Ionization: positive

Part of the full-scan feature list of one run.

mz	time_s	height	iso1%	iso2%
220.023	610	5.3e3	-	-
166.105	613	6.1e3	-	-
429.373	613	1.3e4	-	-
279.092	613	8.5e3	-	-
430.380	613	8.5e3	27	7
429.368	613	1.3e4	-	-
229.139	614	9.2e3	-	-
261.130	615	9.0e3	-	-
488.357	615	4.9e3	-	-
279.096	615	7.2e3	-	-
279.096	623	7.7e3	-	-
137.107	625	4.5e3	-	-
220.026	629	5.9e3	-	-
338.341	630	1.1e4	25	-
141.000	630	8.8e3	-	-
280.097	630	6.7e3	-	-
167.994	630	6.3e3	-	-
111.091	631	1.3e4	-	-
138.102	631	8.1e3	-	-
150.102	631	6.1e3	-	-
124.200	631	1.2e4	-	-
97.075	631	8.3e3	-	-
125.084	632	2.4e4	-	-
102.128	634	2.7e4	-	-
279.092	634	8.9e3	-	-
361.235	635	2.1e4	-	-
149.931	635	1.5e4	-	-
437.194	635	6.7e3	-	-
326.876	635	6.7e3	-	-
147.103	635	3.8e4	-	-
669.418	635	2.9e4	-	-
106.059	635	2.8e4	-	-
158.963	635	2.7e4	-	-
359.239	635	1.7e4	-	-
145.263	635	1.5e4	-	-
713.444	635	1.4e4	-	-
121.966	635	1.4e4	-	-
185.114	635	1.0e4	-	-
425.215	635	7.7e3	-	-
463.218	635	7.5e3	-	-
218.148	635	7.4e3	-	-
301.074	635	7.3e3	20	-
189.112	635	6.7e3	-	-
679.528	635	5.5e3	-	-
204.124	635	5.2e3	-	-
177.113	635	4.5e3	-	-
165.112	635	3.0e4	-	-
217.104	635	1.4e4	-	-
148.086	635	1.2e4	-	-
576.410	635	7.8e3	-	-
110.071	635	6.7e3	-	-
532.385	635	6.7e3	32	-
207.124	635	5.3e3	-	-
162.102	635	5.3e3	-	-
723.495	636	4.2e4	-	-
828.551	636	3.9e4	-	-
783.074	636	3.6e4	-	-
808.873	636	3.5e4	-	-
261.130	636	3.2e4	-	-
666.485	636	3.0e4	-	-
305.157	636	3.0e4	-	-
900.571	636	2.8e4	-	-
854.564	636	1.9e4	-	-
437.235	636	1.5e4	-	-
816.583	636	2.6e4	39	-
818.597	636	2.1e4	28	-
912.523	636	2.1e4	-	-
858.593	636	1.4e4	-	-
721.474	636	1.3e4	-	-
896.547	636	1.3e4	41	-
432.171	636	9.5e3	-	-
738.526	636	9.4e3	-	-
856.572	636	8.4e3	-	-
860.617	636	7.6e3	-	-
922.559	636	5.1e3	-	-
464.747	636	4.3e4	53	-
791.564	636	3.7e4	-	-
232.927	636	3.7e4	-	-
757.542	636	3.5e4	-	-
793.562	636	3.1e4	-	-
761.082	636	3.1e4	-	-
198.939	636	3.1e4	-	-
793.074	636	2.9e4	41	-
273.917	636	2.8e4	-	-
780.064	636	2.8e4	-	-
764.057	636	2.7e4	-	-
830.565	636	2.4e4	-	-
750.041	636	2.4e4	-	-
842.524	636	2.3e4	50	-
752.052	636	2.2e4	-	-
776.553	636	2.1e4	52	-
494.811	636	2.0e4	-	-
385.903	636	1.8e4	-	-
403.773	636	1.8e4	53	-
772.061	636	1.5e4	-	-
777.553	636	1.4e4	-	-
346.256	636	1.3e4	-	-
766.047	636	1.3e4	-	-
785.070	636	1.3e4	-	-
806.083	636	1.2e4	-	-
456.760	636	1.2e4	-	-
784.866	636	1.2e4	-	-
802.518	636	1.1e4	67	-
223.990	636	1.1e4	-	-
868.531	636	8.9e3	-	-
473.738	636	7.1e3	-	-
423.768	636	6.5e3	-	-
773.501	636	6.0e3	-	-
392.779	636	4.3e4	35	-
836.617	636	4.2e4	-	-
735.587	636	3.7e4	20	-
763.608	636	3.6e4	-	-
426.319	636	3.4e4	50	-
424.776	636	3.3e4	50	-
502.325	636	3.1e4	30	-
716.516	636	3.0e4	28	-
381.740	636	3.0e4	41	-
689.556	636	2.9e4	-	-
380.270	636	2.7e4	40	-
405.788	636	2.6e4	48	-
575.501	636	2.6e4	37	-
404.785	636	2.6e4	-	-
700.523	636	2.6e4	-	-
601.520	636	2.5e4	40	-
463.742	636	2.3e4	-	-
339.219	636	2.2e4	-	-
740.534	636	2.2e4	-	-
364.260	636	2.1e4	-	-
838.631	636	2.0e4	-	-
729.583	636	1.9e4	-	-
476.312	636	1.8e4	-	-
701.537	636	1.7e4	-	-
425.783	636	1.7e4	-	-
383.788	636	1.7e4	-	-
822.641	636	1.5e4	37	-
548.404	636	1.4e4	-	-
391.263	636	1.4e4	-	-
336.219	636	1.3e4	-	-
394.747	636	1.3e4	-	-
422.228	636	1.3e4	-	-
692.565	636	1.1e4	-	-
800.636	636	1.1e4	-	-
763.048	636	1.1e4	-	-
592.470	636	1.1e4	-	-
490.809	636	1.1e4	-	-
625.515	636	1.1e4	45	-
264.268	636	1.1e4	-	-
385.276	636	1.0e4	-	-
395.759	636	9.6e3	-	-
743.052	636	9.4e3	-	-
800.520	636	9.3e3	-	-
594.483	636	8.9e3	-	-
476.749	636	8.7e3	-	-
520.341	636	8.7e3	-	-
369.742	636	8.7e3	-	-
411.263	636	8.6e3	-	-
417.796	636	8.5e3	-	-
529.726	636	8.4e3	-	-
674.510	636	8.2e3	-	-
414.794	636	8.1e3	-	-
450.298	636	7.9e3	-	-
894.555	636	7.7e3	-	-
450.732	636	7.6e3	-	-
395.254	636	6.9e3	-	-
583.512	636	6.8e3	-	-
475.219	636	4.9e3	-	-
343.286	637	3.6e4	54	-
603.533	637	3.4e4	37	-
247.891	637	2.8e4	-	-
379.257	637	2.3e4	-	-
577.517	637	2.1e4	39	-
731.592	637	1.9e4	-	-
242.913	637	1.6e4	-	-
605.553	637	1.4e4	34	-
361.272	637	1.2e4	-	-
379.752	637	1.2e4	-	-
299.887	637	1.2e4	-	-
370.249	637	1.1e4	-	-
331.842	637	1.0e4	-	-
370.748	637	9.7e3	-	-
599.504	637	8.7e3	-	-
377.737	637	8.5e3	-	-
373.270	637	8.3e3	-	-
429.732	637	7.8e3	-	-
549.495	637	6.3e3	-	-
407.756	637	2.4e4	55	-
287.888	637	2.1e4	-	-
100.956	637	1.9e4	-	-
627.534	637	1.6e4	54	-
421.230	637	1.5e4	71	-
472.736	637	1.4e4	-	-
347.816	637	1.3e4	-	-
335.164	637	1.3e4	-	-
143.978	637	1.1e4	-	-
360.851	637	6.7e3	-	-
629.550	637	6.2e3	-	-
165.986	637	3.7e4	-	-
163.989	637	2.8e4	-	-
265.900	637	6.6e3	-	-
327.201	637	4.9e3	-	-
